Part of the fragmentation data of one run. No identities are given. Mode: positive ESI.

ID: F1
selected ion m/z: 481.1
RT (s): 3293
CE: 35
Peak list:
438.1, 8 | 439.2, 18 | 440.0, 100 | 441.0, 16 | 455.4, 1 | 456.5, 3 | 457.5, 16 | 458.6, 2

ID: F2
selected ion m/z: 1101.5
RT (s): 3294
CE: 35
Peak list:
339.3, 5 | 357.4, 1 | 372.2, 1 | 391.3, 2 | 485.3, 12 | 486.3, 9 | 504.3, 4 | 514.4, 3
536.2, 3 | 598.4, 3 | 607.3, 9 | 619.4, 1 | 632.4, 4 | 637.3, 2 | 647.3, 21 | 648.3, 4
665.3, 100 | 666.3, 10 | 745.4, 3 | 746.3, 1 | 833.6, 1 | 834.4, 4 | 859.3, 3 | 873.5, 1
874.5, 1 | 875.5, 1 | 891.4, 5 | 892.4, 13 | 970.5, 2 | 971.5, 1 | 988.4, 3 | 1043.4, 33
1044.4, 3 | 1073.5, 1 | 1083.6, 23 | 1084.6, 6

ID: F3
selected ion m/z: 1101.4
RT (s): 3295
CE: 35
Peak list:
339.3, 4 | 357.1, 2 | 372.4, 2 | 391.3, 2 | 485.4, 13 | 486.3, 9 | 504.4, 4 | 514.3, 3
536.3, 4 | 598.4, 2 | 607.3, 9 | 619.4, 1 | 632.3, 4 | 637.4, 1 | 647.4, 22 | 648.3, 3
665.3, 100 | 666.4, 7 | 745.3, 4 | 746.4, 1 | 833.6, 2 | 834.4, 4 | 859.4, 3 | 873.5, 1
874.4, 1 | 875.3, 1 | 891.4, 5 | 892.4, 13 | 970.5, 3 | 971.5, 1 | 988.4, 3 | 1043.4, 34
1044.3, 1 | 1073.4, 1 | 1083.5, 24 | 1084.7, 5

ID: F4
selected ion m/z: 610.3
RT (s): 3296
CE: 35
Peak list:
174.1, 2 | 192.2, 2 | 195.1, 15 | 196.2, 2 | 224.2, 2 | 236.2, 7 | 336.2, 2 | 337.4, 2
348.2, 2 | 365.2, 12 | 366.2, 3 | 367.5, 2 | 368.3, 9 | 369.4, 3 | 380.3, 1 | 381.2, 1
397.3, 100 | 398.3, 23 | 399.4, 3 | 404.4, 3 | 413.6, 1 | 434.4, 3 | 436.2, 15 | 437.2, 3
448.2, 89 | 449.2, 23 | 450.3, 4 | 560.3, 1 | 577.3, 24 | 578.4, 7 | 579.4, 1 | 591.4, 2
592.3, 3

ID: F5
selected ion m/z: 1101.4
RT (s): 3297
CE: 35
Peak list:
339.2, 4 | 357.3, 1 | 372.2, 1 | 391.3, 4 | 485.4, 13 | 486.3, 9 | 504.3, 3 | 514.3, 2
535.5, 1 | 536.3, 3 | 598.4, 3 | 607.3, 9 | 632.3, 5 | 637.5, 1 | 647.4, 20 | 648.3, 6
665.2, 100 | 666.3, 15 | 745.3, 4 | 746.2, 1 | 833.8, 3 | 834.4, 4 | 859.5, 4 | 874.4, 2
875.4, 1 | 891.6, 7 | 892.4, 13 | 970.4, 3 | 971.5, 2 | 988.4, 3 | 989.5, 1 | 1043.3, 43
1044.5, 3 | 1073.5, 1 | 1083.5, 25 | 1084.6, 8

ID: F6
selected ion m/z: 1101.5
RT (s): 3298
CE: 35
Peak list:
339.3, 5 | 357.3, 2 | 372.1, 2 | 485.2, 9 | 486.3, 10 | 487.3, 2 | 504.3, 5 | 514.2, 4
536.2, 3 | 598.5, 2 | 599.5, 2 | 607.3, 8 | 608.4, 2 | 619.5, 2 | 632.3, 4 | 646.8, 2
647.4, 16 | 648.4, 7 | 665.2, 100 | 666.3, 30 | 745.5, 5 | 833.5, 2 | 834.3, 3 | 841.6, 2
858.3, 1 | 859.5, 4 | 875.3, 2 | 891.2, 3 | 892.4, 15 | 893.4, 5 | 970.3, 3 | 988.7, 3
1043.4, 36 | 1044.4, 10 | 1083.5, 19 | 1084.6, 12

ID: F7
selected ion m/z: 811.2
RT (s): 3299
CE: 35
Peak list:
308.3, 3 | 343.8, 2 | 407.5, 2 | 438.2, 8 | 439.2, 2 | 456.4, 2 | 533.8, 2 | 538.3, 2
555.4, 1 | 556.1, 1 | 626.4, 2 | 666.1, 13 | 666.9, 3 | 680.1, 45 | 681.1, 16 | 682.6, 2
691.1, 1 | 714.8, 2 | 722.5, 10 | 723.3, 4 | 724.0, 2 | 727.6, 3 | 728.4, 3 | 729.1, 1
736.6, 100 | 737.6, 20 | 738.5, 3 | 780.5, 2 | 787.8, 7 | 788.5, 13 | 789.5, 2 | 793.0, 2
794.0, 9 | 795.2, 1 | 801.7, 11

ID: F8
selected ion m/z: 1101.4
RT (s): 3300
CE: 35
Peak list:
339.2, 6 | 357.2, 1 | 372.3, 1 | 391.3, 3 | 485.3, 10 | 486.3, 10 | 504.4, 4 | 514.3, 3
536.2, 3 | 598.4, 3 | 607.3, 11 | 608.4, 2 | 632.3, 5 | 637.4, 1 | 647.3, 20 | 648.3, 6
665.3, 100 | 666.3, 18 | 745.3, 4 | 746.3, 2 | 834.3, 5 | 859.4, 4 | 873.5, 2 | 874.4, 2
875.3, 2 | 891.3, 6 | 892.4, 16 | 970.4, 2 | 971.5, 2 | 988.5, 2 | 1043.4, 36 | 1044.4, 5
1073.4, 1 | 1074.5, 2 | 1083.5, 22 | 1084.7, 10

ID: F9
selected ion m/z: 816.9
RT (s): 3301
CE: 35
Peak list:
242.1, 10 | 244.1, 4 | 246.3, 1 | 259.9, 3 | 340.1, 2 | 344.1, 10 | 345.0, 2 | 346.0, 24
348.1, 9 | 438.0, 34 | 439.0, 12 | 440.0, 100 | 441.1, 14 | 442.1, 38 | 443.1, 8 | 444.0, 5
454.8, 2 | 455.7, 4 | 457.1, 7 | 457.9, 6 | 458.6, 4 | 459.8, 3 | 532.0, 7 | 534.0, 20
534.9, 4 | 536.1, 8 | 538.2, 2 | 608.3, 1 | 617.4, 4 | 619.0, 5 | 620.0, 2 | 621.1, 5
680.0, 3 | 722.8, 2 | 730.8, 1 | 736.4, 5

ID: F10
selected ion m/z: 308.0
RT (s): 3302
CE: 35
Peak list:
174.1, 1 | 175.1, 9 | 180.1, 4 | 202.0, 33 | 203.0, 4 | 208.1, 8 | 209.2, 12 | 210.2, 2
216.1, 3 | 223.1, 4 | 238.0, 2 | 244.0, 88 | 245.0, 19 | 246.1, 4 | 265.9, 59 | 266.8, 12
280.0, 100 | 281.0, 14 | 282.3, 2

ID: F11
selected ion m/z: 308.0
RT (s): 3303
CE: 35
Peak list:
175.1, 10 | 180.1, 4 | 195.0, 1 | 202.0, 33 | 203.1, 3 | 208.1, 10 | 209.1, 12 | 210.2, 1
216.0, 3 | 222.9, 3 | 238.0, 3 | 240.0, 1 | 244.0, 88 | 245.0, 28 | 246.0, 2 | 265.9, 61
267.0, 11 | 280.0, 100 | 281.0, 13

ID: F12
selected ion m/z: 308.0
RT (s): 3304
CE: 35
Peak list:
175.0, 10 | 176.1, 1 | 180.1, 3 | 202.1, 33 | 203.1, 2 | 208.0, 8 | 209.1, 11 | 210.2, 1
216.1, 2 | 222.9, 2 | 238.0, 4 | 240.1, 1 | 244.1, 99 | 245.1, 24 | 246.0, 2 | 266.0, 67
267.0, 11 | 280.0, 100 | 281.1, 13

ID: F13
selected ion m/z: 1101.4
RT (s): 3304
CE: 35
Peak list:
339.2, 6 | 391.2, 3 | 485.3, 14 | 486.3, 11 | 487.4, 2 | 504.2, 3 | 514.2, 2 | 536.2, 2
598.4, 2 | 607.3, 9 | 608.3, 2 | 632.3, 4 | 637.4, 2 | 647.3, 19 | 648.5, 6 | 665.3, 100
666.4, 23 | 730.3, 1 | 745.3, 4 | 746.3, 2 | 834.3, 5 | 841.5, 1 | 859.5, 3 | 874.3, 2
875.4, 2 | 891.6, 8 | 892.4, 10 | 970.5, 2 | 971.5, 2 | 988.5, 2 | 989.7, 2 | 1043.4, 37
1044.4, 5 | 1073.4, 2 | 1083.5, 20 | 1084.5, 9

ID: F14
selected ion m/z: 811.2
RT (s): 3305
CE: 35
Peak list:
308.2, 3 | 344.1, 1 | 364.3, 1 | 421.2, 2 | 438.0, 8 | 439.2, 2 | 455.6, 1 | 456.3, 3
532.0, 1 | 538.3, 2 | 555.4, 2 | 609.3, 1 | 626.4, 2 | 657.6, 1 | 666.1, 16 | 667.0, 3
667.7, 1 | 671.4, 2 | 680.1, 66 | 681.1, 13 | 682.3, 1 | 722.7, 17 | 723.7, 4 | 727.7, 7
728.5, 2 | 736.5, 100 | 737.1, 75 | 738.0, 7 | 780.5, 2 | 787.9, 19 | 788.6, 16 | 789.5, 2
793.2, 10 | 794.1, 7 | 795.2, 2 | 801.7, 9

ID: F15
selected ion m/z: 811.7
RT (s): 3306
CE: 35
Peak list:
308.2, 2 | 344.0, 1 | 438.1, 7 | 439.2, 2 | 456.3, 2 | 538.3, 1 | 555.4, 1 | 626.3, 1
666.1, 10 | 667.0, 3 | 680.1, 41 | 681.1, 8 | 682.5, 1 | 722.4, 6 | 723.2, 6 | 727.7, 3
728.4, 2 | 736.6, 100 | 737.6, 21 | 738.5, 1 | 780.4, 1 | 788.1, 17 | 789.1, 4 | 793.2, 6
794.0, 5 | 795.3, 1 | 801.4, 3 | 802.0, 10

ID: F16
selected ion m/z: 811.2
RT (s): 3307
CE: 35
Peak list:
308.3, 3 | 421.3, 2 | 438.1, 6 | 439.3, 2 | 456.2, 3 | 538.4, 2 | 555.3, 2 | 609.3, 2
626.3, 2 | 666.1, 15 | 667.1, 3 | 671.6, 2 | 679.9, 35 | 680.7, 42 | 722.7, 16 | 723.6, 3
727.7, 5 | 728.6, 3 | 736.4, 100 | 737.1, 64 | 738.0, 6 | 764.1, 1 | 780.4, 3 | 787.9, 13
788.6, 12 | 789.6, 2 | 793.2, 9 | 794.1, 6 | 795.1, 1 | 801.7, 7

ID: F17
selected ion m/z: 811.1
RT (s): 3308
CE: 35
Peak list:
308.2, 5 | 344.1, 2 | 438.0, 12 | 439.2, 4 | 455.5, 2 | 456.4, 4 | 509.3, 2 | 538.3, 2
555.4, 2 | 609.1, 2 | 626.4, 2 | 666.0, 21 | 666.9, 6 | 671.5, 2 | 679.8, 52 | 680.5, 47
681.6, 9 | 709.6, 2 | 713.8, 2 | 722.6, 20 | 723.5, 5 | 727.7, 8 | 728.6, 3 | 736.4, 100
737.0, 92 | 737.9, 13 | 780.2, 3 | 787.8, 11 | 788.5, 17 | 789.6, 3 | 793.1, 11 | 794.0, 7
794.7, 2 | 795.4, 1 | 801.7, 8 | 802.6, 2

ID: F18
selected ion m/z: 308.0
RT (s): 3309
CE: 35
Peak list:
174.9, 12 | 180.1, 4 | 202.0, 31 | 203.1, 3 | 208.1, 8 | 209.1, 9 | 216.1, 2 | 223.0, 2
238.0, 3 | 244.0, 95 | 245.0, 23 | 246.2, 3 | 265.9, 66 | 266.9, 9 | 267.8, 2 | 280.0, 100
281.1, 11

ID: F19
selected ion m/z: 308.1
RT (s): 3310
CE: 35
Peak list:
106.0, 1 | 167.2, 1 | 174.9, 8 | 177.0, 2 | 180.0, 5 | 202.0, 31 | 203.0, 2 | 204.0, 2
208.2, 7 | 209.1, 11 | 210.2, 2 | 216.1, 3 | 223.1, 2 | 238.1, 3 | 244.0, 98 | 245.1, 26
246.0, 7 | 247.0, 2 | 265.9, 62 | 266.9, 10 | 267.8, 3 | 268.8, 1 | 280.0, 100 | 281.0, 10
282.1, 8

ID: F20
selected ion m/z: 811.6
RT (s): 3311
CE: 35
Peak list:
308.3, 2 | 344.1, 1 | 438.0, 6 | 439.3, 2 | 456.1, 2 | 538.4, 1 | 555.2, 2 | 626.2, 2
666.0, 10 | 667.0, 2 | 679.8, 23 | 680.5, 28 | 681.5, 4 | 682.7, 1 | 722.4, 7 | 723.2, 4
727.7, 2 | 728.3, 4 | 736.6, 100 | 737.5, 21 | 738.4, 2 | 780.2, 2 | 787.7, 11 | 788.5, 13
793.2, 5 | 794.2, 4 | 795.1, 2 | 801.7, 13 | 802.4, 2

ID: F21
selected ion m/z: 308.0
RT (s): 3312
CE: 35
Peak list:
174.0, 1 | 175.1, 12 | 180.1, 2 | 202.1, 39 | 203.0, 2 | 208.0, 9 | 209.2, 12 | 210.1, 2
216.0, 2 | 223.0, 3 | 238.0, 2 | 240.0, 1 | 244.0, 88 | 245.0, 25 | 246.2, 3 | 265.9, 62
267.1, 9 | 268.1, 2 | 280.1, 100 | 281.1, 11 | 282.1, 1

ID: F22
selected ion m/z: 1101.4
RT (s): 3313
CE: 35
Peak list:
339.2, 5 | 357.1, 2 | 372.4, 2 | 391.4, 3 | 485.4, 12 | 486.3, 9 | 504.4, 3 | 514.3, 2
536.2, 4 | 598.4, 2 | 607.4, 10 | 619.4, 1 | 632.3, 4 | 637.4, 1 | 647.4, 22 | 648.4, 4
665.3, 100 | 666.3, 8 | 745.3, 4 | 746.4, 1 | 833.5, 1 | 834.3, 4 | 859.4, 3 | 874.5, 2
875.4, 2 | 891.5, 7 | 892.4, 13 | 893.4, 1 | 970.5, 3 | 988.4, 3 | 1043.4, 38 | 1044.5, 2
1073.5, 1 | 1083.5, 25 | 1084.6, 6

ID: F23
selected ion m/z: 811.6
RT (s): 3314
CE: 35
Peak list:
308.3, 4 | 344.0, 1 | 396.3, 1 | 407.1, 1 | 438.0, 9 | 439.2, 2 | 455.3, 2 | 456.2, 2
532.1, 1 | 538.3, 2 | 555.4, 1 | 609.3, 2 | 626.3, 2 | 658.0, 1 | 666.0, 7 | 666.8, 2
667.4, 1 | 671.1, 1 | 679.8, 25 | 680.5, 24 | 681.6, 4 | 682.5, 2 | 722.6, 11 | 723.4, 3
727.7, 3 | 728.5, 3 | 736.6, 100 | 737.6, 21 | 780.4, 1 | 788.2, 23 | 789.4, 1 | 792.8, 3
793.6, 5 | 795.5, 1 | 801.8, 16

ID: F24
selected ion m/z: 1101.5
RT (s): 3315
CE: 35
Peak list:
339.2, 5 | 357.2, 2 | 372.5, 2 | 391.3, 1 | 485.2, 10 | 486.2, 13 | 487.2, 1 | 504.3, 6
514.4, 4 | 607.2, 11 | 608.4, 3 | 632.3, 4 | 637.3, 2 | 647.2, 24 | 648.4, 9 | 665.3, 100
666.3, 25 | 730.3, 2 | 745.3, 7 | 746.3, 2 | 834.1, 5 | 835.5, 2 | 841.4, 2 | 859.2, 4
874.3, 2 | 875.3, 4 | 891.4, 7 | 892.4, 18 | 893.4, 5 | 970.6, 2 | 988.6, 3 | 989.4, 2
1043.3, 35 | 1044.4, 12 | 1083.5, 24 | 1084.6, 13

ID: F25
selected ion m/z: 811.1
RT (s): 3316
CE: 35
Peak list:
308.2, 2 | 438.0, 7 | 439.2, 2 | 456.1, 2 | 532.1, 1 | 538.5, 2 | 555.3, 1 | 666.1, 12
667.1, 2 | 679.8, 26 | 680.5, 24 | 681.5, 4 | 691.0, 1 | 722.6, 10 | 723.5, 2 | 727.7, 3
736.6, 100 | 737.6, 23 | 780.4, 2 | 788.1, 19 | 789.0, 4 | 792.8, 3 | 793.6, 6 | 794.6, 2
801.7, 5 | 802.6, 1

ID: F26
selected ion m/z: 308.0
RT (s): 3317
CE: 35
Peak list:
175.0, 9 | 180.1, 3 | 202.0, 33 | 203.1, 2 | 208.1, 7 | 209.1, 9 | 210.1, 1 | 216.1, 3
223.0, 4 | 238.1, 3 | 244.0, 98 | 245.1, 26 | 246.2, 1 | 262.9, 1 | 265.9, 63 | 266.9, 9
280.0, 100 | 281.1, 11

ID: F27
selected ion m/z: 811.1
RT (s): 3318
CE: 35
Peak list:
308.2, 2 | 438.1, 8 | 439.1, 2 | 456.4, 2 | 538.3, 2 | 555.2, 2 | 609.4, 1 | 626.4, 1
665.9, 9 | 666.6, 5 | 671.2, 1 | 671.9, 1 | 680.1, 47 | 681.1, 9 | 722.4, 7 | 723.0, 6
724.0, 2 | 727.7, 5 | 728.3, 2 | 728.9, 1 | 736.5, 100 | 737.5, 25 | 738.5, 2 | 780.1, 2
787.7, 5 | 788.5, 12 | 793.2, 7 | 794.0, 6 | 795.2, 2 | 801.8, 9 | 802.5, 2

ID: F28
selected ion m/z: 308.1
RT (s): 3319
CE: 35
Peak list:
106.1, 1 | 174.9, 13 | 180.2, 5 | 202.0, 37 | 202.9, 3 | 204.0, 1 | 208.1, 8 | 209.1, 12
210.1, 1 | 216.2, 3 | 223.2, 2 | 238.0, 3 | 240.0, 1 | 244.0, 86 | 245.1, 31 | 246.1, 5
265.9, 65 | 266.9, 11 | 268.0, 2 | 280.0, 100 | 281.0, 12 | 282.0, 4

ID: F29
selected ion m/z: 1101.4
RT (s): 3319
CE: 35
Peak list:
339.3, 6 | 340.4, 1 | 372.3, 1 | 391.3, 3 | 485.3, 14 | 486.2, 8 | 487.3, 1 | 504.3, 4
514.3, 3 | 536.2, 4 | 598.3, 2 | 607.4, 6 | 608.5, 2 | 632.3, 4 | 647.3, 19 | 648.3, 7
665.3, 100 | 666.3, 23 | 745.3, 3 | 778.4, 1 | 834.3, 5 | 841.6, 2 | 859.4, 5 | 874.4, 2
875.2, 1 | 891.5, 6 | 892.4, 14 | 893.3, 2 | 970.5, 2 | 988.5, 3 | 989.4, 2 | 1043.4, 36
1044.5, 5 | 1073.5, 2 | 1083.6, 22 | 1084.6, 13

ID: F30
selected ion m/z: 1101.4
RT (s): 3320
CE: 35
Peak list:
339.2, 5 | 357.3, 2 | 372.2, 2 | 391.3, 2 | 485.3, 12 | 486.3, 9 | 504.3, 4 | 514.3, 3
536.3, 3 | 598.3, 2 | 607.3, 9 | 632.3, 4 | 637.4, 2 | 647.3, 20 | 648.4, 5 | 665.3, 100
666.3, 9 | 712.5, 1 | 745.3, 4 | 746.3, 2 | 833.6, 2 | 834.3, 4 | 859.4, 4 | 874.5, 1
875.3, 1 | 891.6, 6 | 892.4, 13 | 970.5, 3 | 971.5, 2 | 988.4, 3 | 1043.4, 35 | 1044.4, 3
1073.4, 2 | 1083.5, 21 | 1084.5, 6

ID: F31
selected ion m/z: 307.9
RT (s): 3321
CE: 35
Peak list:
175.1, 11 | 176.1, 1 | 180.1, 5 | 202.0, 29 | 203.1, 1 | 208.1, 8 | 209.1, 11 | 210.1, 2
216.1, 2 | 223.0, 2 | 238.1, 4 | 244.1, 100 | 245.1, 26 | 246.0, 2 | 262.5, 3 | 266.0, 63
266.9, 9 | 280.0, 88 | 281.0, 13 | 284.1, 1

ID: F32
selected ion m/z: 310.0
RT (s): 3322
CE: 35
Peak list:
174.9, 5 | 176.0, 2 | 177.1, 7 | 180.1, 3 | 182.2, 1 | 197.0, 2 | 202.1, 12 | 203.0, 4
204.0, 20 | 205.1, 2 | 208.1, 6 | 209.1, 8 | 210.2, 5 | 211.2, 3 | 218.1, 1 | 225.0, 3
235.1, 2 | 237.0, 1 | 240.0, 3 | 242.0, 1 | 244.0, 33 | 245.0, 23 | 246.0, 68 | 247.0, 16
253.2, 2 | 255.1, 1 | 265.8, 2 | 267.1, 10 | 268.0, 59 | 269.0, 7 | 280.3, 2 | 281.1, 10
282.0, 100 | 283.0, 12 | 293.2, 2

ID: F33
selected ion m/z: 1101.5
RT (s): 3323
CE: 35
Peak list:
339.2, 5 | 357.1, 1 | 391.3, 2 | 485.3, 12 | 486.2, 8 | 504.4, 3 | 514.4, 3 | 536.3, 3
584.3, 2 | 598.3, 2 | 607.2, 5 | 608.2, 3 | 619.5, 2 | 632.4, 3 | 647.3, 18 | 648.3, 5
665.3, 100 | 666.3, 26 | 745.4, 3 | 746.3, 2 | 833.5, 2 | 834.5, 4 | 841.8, 1 | 859.3, 3
875.4, 1 | 891.3, 2 | 892.3, 12 | 893.4, 2 | 970.4, 3 | 971.6, 2 | 988.5, 3 | 1043.4, 37
1044.5, 10 | 1073.6, 2 | 1083.6, 22 | 1084.5, 11

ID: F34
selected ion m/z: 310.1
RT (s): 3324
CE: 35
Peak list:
175.0, 5 | 176.0, 1 | 177.1, 7 | 180.2, 2 | 182.1, 2 | 197.1, 3 | 202.0, 13 | 203.0, 5
204.1, 21 | 205.1, 2 | 208.0, 5 | 209.0, 9 | 210.2, 6 | 211.1, 4 | 216.2, 1 | 218.1, 2
225.1, 2 | 235.2, 3 | 240.0, 4 | 242.1, 1 | 244.1, 35 | 245.1, 23 | 246.1, 68 | 247.1, 18
253.3, 1 | 255.1, 1 | 266.0, 3 | 267.0, 9 | 267.9, 71 | 268.9, 6 | 280.1, 2 | 281.0, 13
282.0, 100 | 283.0, 12 | 293.2, 2

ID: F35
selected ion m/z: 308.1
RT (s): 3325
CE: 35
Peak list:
175.0, 12 | 176.0, 2 | 180.2, 2 | 202.1, 29 | 203.1, 2 | 208.1, 8 | 209.1, 12 | 210.0, 2
216.1, 3 | 223.1, 3 | 238.0, 2 | 244.0, 90 | 245.0, 20 | 246.1, 4 | 247.2, 1 | 265.9, 64
266.9, 9 | 268.1, 1 | 280.0, 100 | 281.1, 10 | 282.2, 4 | 284.9, 1

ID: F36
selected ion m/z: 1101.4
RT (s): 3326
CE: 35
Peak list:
339.2, 5 | 357.3, 2 | 372.4, 1 | 391.3, 3 | 485.3, 13 | 486.3, 10 | 504.3, 3 | 514.2, 3
536.4, 3 | 598.4, 3 | 607.3, 11 | 608.4, 1 | 632.3, 3 | 637.4, 2 | 647.3, 21 | 648.4, 6
665.3, 100 | 666.4, 14 | 712.4, 2 | 730.4, 1 | 745.3, 4 | 746.3, 1 | 833.8, 2 | 834.4, 3
859.4, 4 | 874.3, 2 | 891.5, 7 | 892.3, 13 | 970.4, 2 | 971.5, 2 | 988.4, 3 | 1043.4, 38
1044.5, 4 | 1073.4, 2 | 1083.5, 22 | 1084.7, 8

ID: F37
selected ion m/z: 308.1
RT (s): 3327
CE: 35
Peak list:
167.1, 1 | 174.9, 10 | 176.1, 2 | 180.1, 4 | 190.2, 1 | 195.2, 2 | 201.9, 36 | 203.0, 2
204.0, 3 | 208.2, 10 | 209.1, 11 | 210.1, 2 | 216.0, 3 | 223.1, 3 | 238.1, 3 | 240.1, 2
244.0, 100 | 245.1, 32 | 246.2, 6 | 265.9, 64 | 267.0, 12 | 268.0, 4 | 280.0, 97 | 281.1, 11
282.1, 5

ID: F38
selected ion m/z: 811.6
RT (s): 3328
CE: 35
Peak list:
308.3, 2 | 344.2, 1 | 421.2, 1 | 438.1, 8 | 439.2, 1 | 456.2, 1 | 509.4, 1 | 532.1, 1
538.4, 1 | 626.4, 2 | 665.7, 4 | 666.4, 6 | 667.5, 2 | 680.2, 43 | 681.1, 8 | 722.6, 9
723.5, 3 | 727.7, 3 | 736.6, 100 | 737.6, 21 | 738.5, 1 | 780.4, 1 | 788.1, 15 | 789.0, 8
793.2, 8 | 794.1, 4 | 801.3, 2 | 802.0, 12 | 803.0, 1

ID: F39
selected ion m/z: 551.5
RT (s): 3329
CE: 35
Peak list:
185.1, 6 | 201.8, 4 | 210.3, 4 | 211.1, 8 | 243.1, 9 | 298.9, 2 | 312.2, 2 | 324.2, 100
325.2, 19 | 327.4, 1 | 357.3, 1 | 381.2, 1 | 412.8, 3 | 429.6, 5 | 437.1, 2 | 438.1, 15
438.9, 7 | 454.0, 1 | 462.5, 2 | 468.0, 1 | 470.1, 1 | 471.2, 2 | 485.9, 3 | 490.1, 3
494.9, 24 | 495.8, 2 | 499.0, 2 | 501.0, 6 | 507.0, 7 | 508.3, 1 | 510.0, 5 | 511.6, 3
533.8, 1 | 536.4, 2 | 537.2, 1 | 538.4, 2

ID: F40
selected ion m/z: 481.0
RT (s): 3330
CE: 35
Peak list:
437.9, 3 | 439.0, 11 | 439.9, 100 | 440.9, 16 | 456.7, 5 | 457.6, 17 | 458.8, 1

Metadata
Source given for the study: Lotus japonicus
Mass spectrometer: LTQ-FT (Thermo Fisher Scientific)
Sample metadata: organism: Lotus japonicus; ecotype: B-129; tissue: stem
Dataset: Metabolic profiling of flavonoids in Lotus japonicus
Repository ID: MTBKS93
